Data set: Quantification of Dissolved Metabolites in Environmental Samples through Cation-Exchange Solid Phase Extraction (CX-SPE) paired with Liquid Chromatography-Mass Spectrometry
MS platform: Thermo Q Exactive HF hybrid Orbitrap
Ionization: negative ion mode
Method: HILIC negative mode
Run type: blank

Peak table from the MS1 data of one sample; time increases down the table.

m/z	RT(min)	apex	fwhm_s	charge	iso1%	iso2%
152.082	19.86	4.5e4	18	-	-	-
83.032	19.86	3.4e4	28	-	-	-
112.003	19.91	4.3e4	111	-	-	-
133.013	19.91	4.1e4	10	-	-	-
114.935	19.93	8.1e4	19	-	-	-
312.902	19.93	4.8e4	36	-	-	-
209.068	19.94	4.5e4	11	-	-	-
102.019	19.94	3.6e4	16	-	-	-
78.958	19.94	3.4e4	28	-	-	-
286.923	19.96	4.2e4	46	-	-	-
61.004	19.98	3.9e4	14	-	-	-
212.134	20.01	4.4e4	7	-	-	-
61.001	20.03	2.1e5	7	-	-	-
406.903	20.04	4.5e4	92	-	-	-
231.088	20.04	4.5e4	58	-	-	-
108.027	20.11	4.1e4	65	-	-	-
187.073	20.11	3.8e4	9	-	-	-
154.959	20.12	2.3e5	414	-	-	-
214.081	20.12	2.3e5	126	-	-	-
188.939	20.12	2.0e5	394	-	-	-
141.000	20.12	1.5e5	19	-	-	-
162.078	20.12	1.0e5	90	-	-	-
109.941	20.12	8.6e4	32	-	-	-
148.062	20.12	6.5e4	115	-	-	-
124.014	20.12	4.4e4	37	-	-	-
209.068	20.12	4.0e4	23	-	-	-
110.071	20.12	4.0e4	25	-	-	-
79.956	20.12	3.8e4	20	-	-	-
134.024	20.12	3.5e4	9	-	-	-
166.957	20.14	1.5e5	404	-	-	-
108.039	20.14	1.5e5	58	-	-	-
110.043	20.14	1.4e5	76	-	-	-
334.897	20.14	1.3e5	228	-	-	-
117.020	20.14	9.8e4	17	-	-	-
212.131	20.14	7.6e4	9	-	-	-
197.083	20.14	4.5e4	40	-	-	-
206.046	20.14	4.1e4	82	-	-	-
163.070	20.14	3.6e4	16	-	-	-
276.901	20.14	3.5e4	30	-	-	-
194.057	20.16	6.3e4	15	-	-	-
93.020	20.16	5.1e4	32	-	-	-
136.948	20.16	4.9e4	35	-	-	-
157.086	20.16	3.8e4	26	-	-	-
114.935	20.17	7.9e4	15	-	-	-
227.013	20.17	5.4e4	30	-	-	-
339.200	20.17	3.4e4	8	-	-	-
82.960	20.19	3.5e4	8	-	-	-
235.122	20.19	3.4e4	7	-	-	-
183.067	20.21	1.5e5	99	-	-	-
241.085	20.21	8.3e4	32	-	-	-
146.046	20.21	5.3e4	18	-	-	-
109.003	20.21	5.2e4	4	-	-	-
137.071	20.21	5.2e4	93	-	-	-
129.045	20.21	4.8e4	34	-	-	-
239.069	20.21	3.6e4	6	-	-	-
181.052	20.21	3.6e4	19	-	-	-
270.111	20.21	3.6e4	14	-	-	-
227.068	20.21	3.5e4	20	-	-	-
228.051	20.21	3.5e4	17	-	-	-
105.032	20.21	3.5e4	12	-	-	-
174.042	20.22	6.3e4	19	-	-	-
257.116	20.22	5.2e4	37	-	-	-
61.116	20.24	1.7e5	21	-	-	-
61.036	20.24	7.4e4	16	-	-	-
102.019	20.24	3.5e4	13	-	-	-
145.040	20.24	3.4e4	17	-	-	-
212.134	20.25	6.4e4	39	-	-	-
211.276	20.25	5.4e4	38	-	-	-
188.046	20.25	3.7e4	74	-	-	-
155.946	20.25	3.4e4	6	-	-	-
137.940	20.27	2.4e5	51	-	-	-
125.071	20.27	5.9e4	88	-	-	-
314.887	20.27	5.6e4	89	-	-	-
111.936	20.27	4.2e4	37	-	-	-
251.105	20.27	3.8e4	20	-	-	-
400.869	20.29	1.2e5	24	-	-	-
376.861	20.29	5.5e4	33	-	-	-
212.236	20.29	4.6e4	8	-	-	-
163.051	20.29	4.5e4	22	-	-	-
142.061	20.29	4.1e4	25	-	-	-
204.053	20.29	3.9e4	13	-	-	-
159.011	20.29	3.9e4	34	-	-	-
215.082	20.29	3.6e4	9	-	-	-
282.111	20.29	3.5e4	5	-	-	-
414.846	20.29	3.4e4	9	-	-	-
252.101	20.30	4.0e4	41	-	-	-
107.060	20.32	4.5e4	20	-	-	-
146.035	20.34	2.3e5	81	-	-	-
84.019	20.34	1.7e5	94	-	-	-
161.083	20.34	1.3e5	89	-	-	-
61.027	20.34	6.6e4	47	-	-	-
123.030	20.34	6.3e4	28	-	-	-
190.081	20.34	4.5e4	21	-	-	-
133.013	20.34	3.9e4	18	-	-	-
174.030	20.34	3.3e4	19	-	-	-
114.019	20.35	2.2e5	147	-	-	-
104.024	20.35	1.3e5	17	-	-	-
117.020	20.35	1.2e5	17	-	-	-
147.056	20.35	9.7e4	19	-	-	-
116.034	20.35	7.4e4	17	-	-	-
